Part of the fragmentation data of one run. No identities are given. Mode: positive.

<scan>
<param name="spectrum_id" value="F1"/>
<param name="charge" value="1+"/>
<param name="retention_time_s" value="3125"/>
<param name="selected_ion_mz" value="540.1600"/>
<mzs>149.044 150.043 151.041 281.050 283.047 284.048 285.044 299.060 300.061 301.057 302.058 303.055 417.033 419.031</mzs>
<intensities>62 19 49 24 77 25 30 26 22 100 30 41 19 59</intensities>
</scan>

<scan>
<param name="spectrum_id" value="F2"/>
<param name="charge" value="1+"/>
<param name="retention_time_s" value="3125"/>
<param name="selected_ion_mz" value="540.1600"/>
<mzs>281.075 282.075 283.081 284.084 285.051 506.244 507.151 523.147 524.335</mzs>
<intensities>2 2 10 4 5 3 38 100 1</intensities>
</scan>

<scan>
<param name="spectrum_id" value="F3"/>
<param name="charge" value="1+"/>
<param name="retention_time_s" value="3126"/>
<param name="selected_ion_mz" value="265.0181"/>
<mzs>127.070 149.097 151.200 167.142 169.098 189.226 203.187 205.179 222.204 229.173 237.205 246.174 247.196 255.914</mzs>
<intensities>6 4 7 8 5 6 7 15 8 5 7 6 100 7</intensities>
</scan>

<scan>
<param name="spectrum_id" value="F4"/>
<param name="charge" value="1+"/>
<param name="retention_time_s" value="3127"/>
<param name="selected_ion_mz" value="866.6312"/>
<mzs>184.049 528.477 546.218 562.321 610.581 681.677 725.728 768.836 782.671 806.716 807.614 808.760 848.674 849.563</mzs>
<intensities>5 5 3 3 3 100 3 3 8 9 11 9 20 4</intensities>
</scan>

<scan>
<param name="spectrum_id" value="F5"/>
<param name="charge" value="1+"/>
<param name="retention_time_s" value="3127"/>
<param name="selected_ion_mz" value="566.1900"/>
<mzs>184.066 251.100 284.337 311.075 354.303 359.444 447.126 503.430 510.523 514.830 521.383 547.439 548.608 549.382</mzs>
<intensities>20 13 16 100 10 9 16 10 11 11 31 32 67 24</intensities>
</scan>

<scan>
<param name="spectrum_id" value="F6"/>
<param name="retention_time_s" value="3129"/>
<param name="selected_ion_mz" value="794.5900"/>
<mzs>184.014 185.004 186.028 527.443 611.565 653.711 734.809 735.552</mzs>
<intensities>100 19 4 1 3 2 1 12</intensities>
</scan>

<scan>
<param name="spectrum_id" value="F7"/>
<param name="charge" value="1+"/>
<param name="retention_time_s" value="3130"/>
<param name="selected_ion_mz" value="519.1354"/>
<mzs>147.065 149.044 167.055 184.072 221.083 225.042 239.094 281.050 283.029 299.061 326.964 341.016 344.975 359.026</mzs>
<intensities>4 77 16 6 9 9 5 77 6 100 12 5 39 9</intensities>
</scan>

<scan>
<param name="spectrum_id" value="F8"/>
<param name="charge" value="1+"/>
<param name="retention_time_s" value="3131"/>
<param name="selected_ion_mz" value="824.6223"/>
<mzs>183.999 184.964 186.007 262.090 478.465 627.792 639.682 683.643 742.623 764.400 765.472 766.638 805.791 806.620</mzs>
<intensities>100 21 5 4 3 7 12 5 7 11 26 44 5 28</intensities>
</scan>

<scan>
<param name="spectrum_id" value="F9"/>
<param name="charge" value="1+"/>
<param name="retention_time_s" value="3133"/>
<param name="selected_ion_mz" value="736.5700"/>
<mzs>124.999 184.072 185.076 186.077</mzs>
<intensities>3 100 25 10</intensities>
</scan>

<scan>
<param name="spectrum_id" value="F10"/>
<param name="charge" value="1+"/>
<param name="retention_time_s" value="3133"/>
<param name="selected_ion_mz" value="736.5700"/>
<mzs>184.004 185.021 186.020 497.414</mzs>
<intensities>100 25 12 1</intensities>
</scan>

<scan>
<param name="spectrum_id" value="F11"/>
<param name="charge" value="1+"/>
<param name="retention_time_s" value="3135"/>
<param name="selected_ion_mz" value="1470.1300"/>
<mzs>734.631 735.629 736.615 737.652 748.625 749.613 750.653 820.749 917.785 918.697 919.706 1411.157</mzs>
<intensities>61 100 53 2 8 15 8 2 3 6 5 6</intensities>
</scan>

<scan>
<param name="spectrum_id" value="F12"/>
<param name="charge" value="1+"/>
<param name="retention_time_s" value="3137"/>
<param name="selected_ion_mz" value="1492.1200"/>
<mzs>574.699 698.660 734.615 735.612 746.733 748.686 756.661 757.670 758.628 759.525 772.637 917.678 941.622 1433.159</mzs>
<intensities>2 3 89 2 8 14 8 16 100 3 13 6 5 5</intensities>
</scan>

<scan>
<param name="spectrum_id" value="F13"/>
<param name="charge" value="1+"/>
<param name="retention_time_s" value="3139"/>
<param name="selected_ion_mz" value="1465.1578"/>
<mzs>713.719 731.642 732.437 734.601 735.389 745.736 748.649 837.749 858.738 914.773 917.081 917.712 918.359 1406.297</mzs>
<intensities>2 62 3 81 3 4 10 2 1 1 6 100 5 2</intensities>
</scan>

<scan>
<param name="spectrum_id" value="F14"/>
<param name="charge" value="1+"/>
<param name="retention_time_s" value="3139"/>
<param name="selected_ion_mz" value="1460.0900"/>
<mzs>692.613 693.837 694.730 706.808 718.776 726.746 742.748 749.754 768.806 782.668 853.767 875.745 908.367 951.689</mzs>
<intensities>63 21 13 22 38 31 15 13 100 14 15 14 26 16</intensities>
</scan>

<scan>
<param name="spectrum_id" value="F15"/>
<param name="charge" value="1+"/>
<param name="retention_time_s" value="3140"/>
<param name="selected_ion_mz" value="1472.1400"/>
<mzs>98.984 124.999 184.072 185.076 186.077 187.080 198.088 735.572 736.573 737.574</mzs>
<intensities>1 4 100 22 11 1 1 1 2 1</intensities>
</scan>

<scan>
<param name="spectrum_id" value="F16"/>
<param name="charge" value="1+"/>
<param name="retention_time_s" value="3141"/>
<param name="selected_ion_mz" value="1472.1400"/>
<mzs>734.644 735.660 736.651 737.665 738.692 749.654 750.692 751.632 752.693 918.823 919.824 920.793 921.774 1413.279</mzs>
<intensities>22 70 100 74 24 9 14 11 5 4 9 7 4 7</intensities>
</scan>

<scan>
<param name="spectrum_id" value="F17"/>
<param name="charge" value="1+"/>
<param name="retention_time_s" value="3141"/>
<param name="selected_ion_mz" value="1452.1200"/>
<mzs>716.645 717.720 718.637 719.560 731.669 732.617 734.619 735.633 736.637 748.655 749.705 901.747 917.681 1393.142</mzs>
<intensities>6 15 100 2 2 11 61 14 7 12 2 3 8 6</intensities>
</scan>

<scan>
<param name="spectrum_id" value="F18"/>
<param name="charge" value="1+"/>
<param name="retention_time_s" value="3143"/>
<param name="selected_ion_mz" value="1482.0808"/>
<mzs>716.722 718.724 734.750 735.659 736.735 737.663 747.730 748.708 749.687 750.654 763.776 764.748 766.721 768.718</mzs>
<intensities>20 19 65 46 36 36 29 46 74 100 11 12 21 16</intensities>
</scan>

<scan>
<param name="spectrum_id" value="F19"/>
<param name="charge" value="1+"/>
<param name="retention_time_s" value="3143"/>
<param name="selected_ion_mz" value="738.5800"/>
<mzs>124.999 127.004 146.981 184.072 185.076 186.077 187.080 188.081</mzs>
<intensities>3 2 1 100 42 48 10 2</intensities>
</scan>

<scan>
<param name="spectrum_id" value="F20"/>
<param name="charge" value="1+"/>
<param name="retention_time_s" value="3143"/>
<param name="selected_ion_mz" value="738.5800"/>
<mzs>184.041 185.005 186.024 187.015 188.072 480.469 679.577 695.592 720.552</mzs>
<intensities>100 55 57 14 3 1 19 1 1</intensities>
</scan>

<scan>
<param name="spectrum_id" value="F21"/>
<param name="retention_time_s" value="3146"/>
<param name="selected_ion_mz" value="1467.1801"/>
<mzs>731.620 732.766 733.665 734.689 735.682 736.700 747.790 749.855 819.590 859.882 917.648 918.928 919.765 1408.177</mzs>
<intensities>11 77 68 55 100 29 27 15 10 10 15 42 50 13</intensities>
</scan>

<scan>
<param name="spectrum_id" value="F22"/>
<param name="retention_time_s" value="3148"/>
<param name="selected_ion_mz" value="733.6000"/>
<mzs>166.131 184.083 185.091 635.870 715.721</mzs>
<intensities>5 100 17 9 8</intensities>
</scan>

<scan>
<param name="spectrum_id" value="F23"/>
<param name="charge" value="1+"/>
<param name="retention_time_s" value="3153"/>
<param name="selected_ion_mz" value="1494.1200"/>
<mzs>734.691 735.663 736.623 748.617 749.698 750.645 757.680 758.635 759.637 760.616 773.612 774.719 943.736 1435.097</mzs>
<intensities>78 58 43 12 9 10 8 53 70 100 10 12 7 9</intensities>
</scan>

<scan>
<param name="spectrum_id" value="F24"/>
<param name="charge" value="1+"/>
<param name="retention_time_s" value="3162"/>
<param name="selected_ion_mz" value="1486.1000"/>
<mzs>734.637 735.792 736.622 749.761 750.634 751.684 752.709 764.640 765.632 766.659 859.733 920.803 1120.969 1427.164</mzs>
<intensities>46 43 32 11 54 100 33 6 7 12 6 6 7 10</intensities>
</scan>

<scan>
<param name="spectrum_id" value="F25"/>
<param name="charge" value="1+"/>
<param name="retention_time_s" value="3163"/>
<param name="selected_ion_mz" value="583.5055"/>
<mzs>185.021 203.151 261.276 267.211 269.217 271.226 277.312 279.236 285.176 287.211 491.559 509.471 547.611 565.531</mzs>
<intensities>5 12 4 5 21 6 7 100 19 6 15 7 8 28</intensities>
</scan>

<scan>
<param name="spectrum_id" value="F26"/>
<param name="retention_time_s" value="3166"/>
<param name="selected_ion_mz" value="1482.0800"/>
<mzs>734.624 735.616 736.755 746.584 747.651 748.642 749.687 750.860 761.734 762.690 929.700 931.798 1115.594 1423.170</mzs>
<intensities>43 38 22 21 36 100 8 8 4 9 4 6 4 4</intensities>
</scan>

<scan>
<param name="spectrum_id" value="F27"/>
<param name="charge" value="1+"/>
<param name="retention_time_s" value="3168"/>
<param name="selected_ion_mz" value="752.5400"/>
<mzs>361.322 362.273 363.364 364.246 365.250 366.272 387.314 388.290 389.379 390.296 391.296 392.280 611.649 734.724</mzs>
<intensities>20 22 19 71 83 47 15 42 39 67 100 47 16 80</intensities>
</scan>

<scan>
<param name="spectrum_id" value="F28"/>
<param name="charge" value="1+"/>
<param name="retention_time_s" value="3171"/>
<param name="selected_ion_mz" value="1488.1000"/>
<mzs>694.690 695.643 734.662 735.779 748.818 749.814 750.790 753.712 754.730 756.609 757.733 794.770 1120.959 1122.688</mzs>
<intensities>3 3 3 4 5 3 3 11 19 7 5 2 100 5</intensities>
</scan>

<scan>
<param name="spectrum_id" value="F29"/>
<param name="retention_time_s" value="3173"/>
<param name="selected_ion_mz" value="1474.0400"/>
<mzs>697.878 734.606 735.712 736.662 737.672 738.679 739.725 740.688 750.654 751.764 752.650 921.803 922.714 1415.347</mzs>
<intensities>4 5 40 81 100 85 49 5 22 20 13 4 7 5</intensities>
</scan>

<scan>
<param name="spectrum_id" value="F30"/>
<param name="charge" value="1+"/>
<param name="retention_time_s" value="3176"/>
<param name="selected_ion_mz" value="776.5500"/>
<mzs>184.052 290.266 385.313 386.331 387.364 388.287 389.291 390.293 391.292 392.293 635.621 716.577 757.593 758.620</mzs>
<intensities>4 2 3 5 13 100 39 35 18 9 62 2 2 22</intensities>
</scan>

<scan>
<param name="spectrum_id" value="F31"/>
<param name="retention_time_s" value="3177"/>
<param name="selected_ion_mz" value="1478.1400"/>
<mzs>734.635 735.717 736.749 742.615 743.703 744.637 745.539 748.623 756.600 758.613 819.658 917.729 927.776 1419.345</mzs>
<intensities>56 5 2 2 5 100 2 11 1 9 1 9 3 5</intensities>
</scan>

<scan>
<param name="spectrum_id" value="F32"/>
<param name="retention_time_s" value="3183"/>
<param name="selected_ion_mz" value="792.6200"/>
<mzs>184.011 526.433 606.669 607.701 651.589 652.362 732.574 733.780 734.630 735.497 774.622</mzs>
<intensities>22 1 1 6 100 2 1 2 56 2 3</intensities>
</scan>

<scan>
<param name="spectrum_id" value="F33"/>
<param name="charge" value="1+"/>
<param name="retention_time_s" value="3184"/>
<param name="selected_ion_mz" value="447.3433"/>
<mzs>85.087 99.103 141.071 148.956 289.054 307.119 429.470 431.071</mzs>
<intensities>17 15 63 5 100 31 1 5</intensities>
</scan>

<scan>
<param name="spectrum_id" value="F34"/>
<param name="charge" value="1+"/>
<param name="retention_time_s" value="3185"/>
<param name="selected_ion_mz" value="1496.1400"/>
<mzs>734.671 735.668 736.649 748.732 749.702 750.731 760.673 761.701 762.678 774.740 775.717 776.722 918.727 1437.276</mzs>
<intensities>62 96 44 10 13 7 56 100 51 8 14 10 7 10</intensities>
</scan>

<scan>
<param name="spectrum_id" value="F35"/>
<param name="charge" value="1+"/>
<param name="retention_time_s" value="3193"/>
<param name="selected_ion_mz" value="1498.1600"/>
<mzs>98.984 124.999 184.072 185.076 186.077 187.081 198.088 1297.208</mzs>
<intensities>2 4 100 20 11 1 2 1</intensities>
</scan>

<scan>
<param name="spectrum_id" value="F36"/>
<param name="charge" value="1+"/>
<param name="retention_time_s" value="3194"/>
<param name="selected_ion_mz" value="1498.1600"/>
<mzs>734.728 735.673 736.646 737.636 738.689 750.731 760.689 761.701 762.653 763.738 764.654 776.654 777.687 1439.316</mzs>
<intensities>27 71 95 71 19 15 19 79 100 79 33 14 14 20</intensities>
</scan>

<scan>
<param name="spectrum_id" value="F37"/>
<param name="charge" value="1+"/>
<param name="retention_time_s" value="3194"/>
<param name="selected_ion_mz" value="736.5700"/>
<mzs>124.999 184.072 185.076 186.077</mzs>
<intensities>3 100 26 11</intensities>
</scan>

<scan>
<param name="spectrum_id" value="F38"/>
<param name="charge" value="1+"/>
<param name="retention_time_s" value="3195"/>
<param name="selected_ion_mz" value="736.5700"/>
<mzs>184.005 185.022 186.014 497.401 498.407</mzs>
<intensities>100 29 12 1 1</intensities>
</scan>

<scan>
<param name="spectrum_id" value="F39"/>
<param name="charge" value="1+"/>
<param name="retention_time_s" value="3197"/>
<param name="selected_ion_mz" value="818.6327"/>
<mzs>184.032 184.867 478.396 479.416 562.401 633.652 677.632 678.520 757.704 758.790 759.640 760.669 761.568 800.675</mzs>
<intensities>29 2 4 2 3 15 65 2 1 12 16 100 2 7</intensities>
</scan>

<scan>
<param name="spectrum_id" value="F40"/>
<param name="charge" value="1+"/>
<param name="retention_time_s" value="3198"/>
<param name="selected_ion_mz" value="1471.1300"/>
<mzs>734.678 735.674 736.684 737.698 748.692 749.668 750.709 751.713 917.639 918.808 919.753 920.811 1411.445 1412.158</mzs>
<intensities>43 100 94 44 6 15 18 9 1 5 7 5 2 6</intensities>
</scan>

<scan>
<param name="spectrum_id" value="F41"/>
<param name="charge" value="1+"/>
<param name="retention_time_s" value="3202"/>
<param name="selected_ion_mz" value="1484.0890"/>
<mzs>726.195 734.607 735.625 736.792 737.886 748.595 749.614 750.603 751.587 764.846 765.712 918.863 1426.148 1467.279</mzs>
<intensities>6 77 94 16 6 14 34 100 87 7 10 6 14 7</intensities>
</scan>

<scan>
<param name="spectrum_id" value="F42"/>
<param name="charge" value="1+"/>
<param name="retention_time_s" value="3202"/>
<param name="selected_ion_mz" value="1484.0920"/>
<mzs>496.317 566.433 734.616 735.766 736.792 747.715 748.697 749.693 750.686 764.734 917.915 919.783 1229.949 1441.238</mzs>
<intensities>4 5 76 21 11 3 36 54 100 7 3 3 3 3</intensities>
</scan>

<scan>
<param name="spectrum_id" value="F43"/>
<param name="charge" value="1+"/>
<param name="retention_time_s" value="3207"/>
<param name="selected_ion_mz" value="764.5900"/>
<mzs>98.984 104.107 124.999 126.003 127.003 184.072 185.076 186.077 187.080 188.081</mzs>
<intensities>1 1 7 1 2 100 36 37 9 1</intensities>
</scan>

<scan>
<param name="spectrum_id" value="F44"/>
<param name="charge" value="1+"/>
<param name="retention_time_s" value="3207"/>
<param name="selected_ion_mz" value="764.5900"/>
<mzs>183.997 184.992 185.998 186.997 187.952 378.423 506.502 581.600 623.637 704.752 705.686 721.519 746.668</mzs>
<intensities>100 42 40 11 2 1 2 1 6 2 6 2 4</intensities>
</scan>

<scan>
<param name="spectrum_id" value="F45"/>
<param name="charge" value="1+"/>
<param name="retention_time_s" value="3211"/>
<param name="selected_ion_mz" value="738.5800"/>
<mzs>104.106 118.049 124.999 127.003 184.072 185.076 186.077 187.080 188.081</mzs>
<intensities>1 3 4 2 100 44 48 11 2</intensities>
</scan>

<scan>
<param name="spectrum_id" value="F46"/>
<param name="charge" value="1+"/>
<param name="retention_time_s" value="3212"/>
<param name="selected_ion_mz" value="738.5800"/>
<mzs>184.013 184.959 185.994 187.048 188.069 350.299 378.295 456.338 474.447 498.457 597.704 679.490 695.573 720.645</mzs>
<intensities>100 65 69 21 4 4 5 3 2 2 4 10 4 4</intensities>
</scan>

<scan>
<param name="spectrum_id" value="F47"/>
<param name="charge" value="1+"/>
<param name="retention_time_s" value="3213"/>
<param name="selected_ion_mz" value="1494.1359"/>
<mzs>734.622 735.519 748.588 760.621 761.482 774.721 819.815 845.830 917.671 943.717 1435.173</mzs>
<intensities>91 3 12 100 3 16 1 1 6 6 7</intensities>
</scan>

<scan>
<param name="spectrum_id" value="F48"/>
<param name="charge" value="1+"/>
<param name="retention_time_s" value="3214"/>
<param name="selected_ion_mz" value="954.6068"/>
<mzs>344.125 397.341 611.654 612.759 647.979 665.486 742.138 744.665 760.733 794.318 810.590 898.482 910.715 936.849</mzs>
<intensities>18 23 20 29 25 25 29 46 52 23 21 32 19 100</intensities>
</scan>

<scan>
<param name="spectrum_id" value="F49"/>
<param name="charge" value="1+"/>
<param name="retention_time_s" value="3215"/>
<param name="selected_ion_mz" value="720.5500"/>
<mzs>170.108 184.081 185.046 551.586 552.682 577.677 578.648 579.620 580.437 596.676</mzs>
<intensities>3 37 1 100 2 7 9 71 1 1</intensities>
</scan>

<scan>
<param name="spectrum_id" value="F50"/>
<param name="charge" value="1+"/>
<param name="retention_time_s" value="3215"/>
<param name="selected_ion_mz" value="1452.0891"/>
<mzs>692.689 706.760 717.611 718.683 732.679 734.698 735.593 736.645 748.894 749.712 760.681 774.731 917.826 1393.151</mzs>
<intensities>38 5 10 100 16 41 6 6 12 7 26 6 8 18</intensities>
</scan>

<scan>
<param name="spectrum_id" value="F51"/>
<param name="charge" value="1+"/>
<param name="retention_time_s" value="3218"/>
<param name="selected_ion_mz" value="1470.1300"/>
<mzs>734.610 735.623 736.604 737.253 748.616 749.625 750.636 820.791 917.777 918.695 919.768 1410.467 1411.254</mzs>
<intensities>59 100 55 3 9 16 9 1 3 6 6 1 5</intensities>
</scan>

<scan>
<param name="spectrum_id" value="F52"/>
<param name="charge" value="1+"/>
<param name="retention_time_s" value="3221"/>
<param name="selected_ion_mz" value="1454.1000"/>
<mzs>694.656 718.639 719.767 720.750 733.815 734.693 735.647 748.654 760.723 761.710 903.806 917.770 1395.177 1436.149</mzs>
<intensities>4 12 19 65 4 100 11 13 5 7 8 4 10 4</intensities>
</scan>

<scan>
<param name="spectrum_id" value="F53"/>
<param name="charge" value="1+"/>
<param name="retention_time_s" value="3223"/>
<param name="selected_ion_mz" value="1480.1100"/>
<mzs>719.803 720.580 734.617 735.594 744.692 745.622 746.688 748.592 760.640 761.626 762.662 774.761 903.711 1421.270</mzs>
<intensities>14 52 60 27 25 42 67 13 100 14 9 12 10 13</intensities>
</scan>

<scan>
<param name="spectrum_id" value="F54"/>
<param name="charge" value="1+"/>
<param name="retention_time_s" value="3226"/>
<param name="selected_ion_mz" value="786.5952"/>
<mzs>183.984 184.976 185.995 504.434 522.497 601.660 602.555 645.659 725.584 726.550 727.547 743.565 767.653 768.695</mzs>
<intensities>100 6 2 2 2 3 4 2 7 37 11 1 1 1</intensities>
</scan>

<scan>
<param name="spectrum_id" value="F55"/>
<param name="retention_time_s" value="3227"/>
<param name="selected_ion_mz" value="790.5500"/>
<mzs>184.009 184.902 478.387 504.457 605.620 606.599 607.615 649.554 650.341 730.544 731.581 747.571 771.630 772.606</mzs>
<intensities>24 2 1 1 100 3 1 35 2 7 17 13 1 14</intensities>
</scan>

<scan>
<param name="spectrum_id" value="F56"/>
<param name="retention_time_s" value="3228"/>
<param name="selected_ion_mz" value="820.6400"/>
<mzs>184.004 184.928 635.682 637.679 651.589 677.728 678.674 679.635 680.583 749.721 760.880 761.716 762.751 802.729</mzs>
<intensities>89 4 4 3 55 4 12 100 3 4 7 11 21 17</intensities>
</scan>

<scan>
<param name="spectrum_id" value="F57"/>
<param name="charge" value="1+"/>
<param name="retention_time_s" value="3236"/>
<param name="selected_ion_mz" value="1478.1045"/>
<mzs>717.510 718.683 732.700 734.582 744.045 744.688 748.732 758.706 760.736 761.735 819.779 929.861 944.161 1419.237</mzs>
<intensities>9 98 8 100 28 90 14 23 44 9 8 8 11 36</intensities>
</scan>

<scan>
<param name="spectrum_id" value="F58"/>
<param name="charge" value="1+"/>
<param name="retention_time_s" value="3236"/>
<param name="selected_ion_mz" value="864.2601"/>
<mzs>104.107 125.000 146.981 184.072 185.076 186.077 207.995 355.068 546.303 599.493 681.580 723.492 816.911 829.571</mzs>
<intensities>14 3 4 100 10 3 2 2 2 5 2 4 2 2</intensities>
</scan>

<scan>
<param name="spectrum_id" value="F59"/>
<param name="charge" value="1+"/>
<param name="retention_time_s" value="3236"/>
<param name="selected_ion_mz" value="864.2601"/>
<mzs>184.003 281.018 341.107 355.089 371.123 429.104 445.140 503.128 519.181 577.171 782.737 814.302 815.242 829.334</mzs>
<intensities>14 16 11 100 21 32 28 33 8 19 36 15 76 25</intensities>
</scan>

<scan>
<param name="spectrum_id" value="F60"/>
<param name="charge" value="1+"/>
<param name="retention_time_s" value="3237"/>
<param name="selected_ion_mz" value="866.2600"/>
<mzs>355.071 356.089 357.062 371.143 429.106 431.093 445.112 447.147 503.145 504.127 505.179 579.195 817.123 831.297</mzs>
<intensities>50 26 33 10 10 12 10 12 8 8 16 13 100 23</intensities>
</scan>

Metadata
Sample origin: Mus musculus
Instrument: LTQ Orbitrap Velos
Study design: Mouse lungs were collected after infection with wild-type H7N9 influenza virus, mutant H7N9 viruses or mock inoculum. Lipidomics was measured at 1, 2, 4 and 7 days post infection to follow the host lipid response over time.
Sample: method: lipidomics LC-MS/MS positive mode, LTQ Orbitrap Velos; time: 4 days; material: lung
Data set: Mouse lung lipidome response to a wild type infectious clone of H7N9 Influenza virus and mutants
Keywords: omics, lipidomics, H7N9
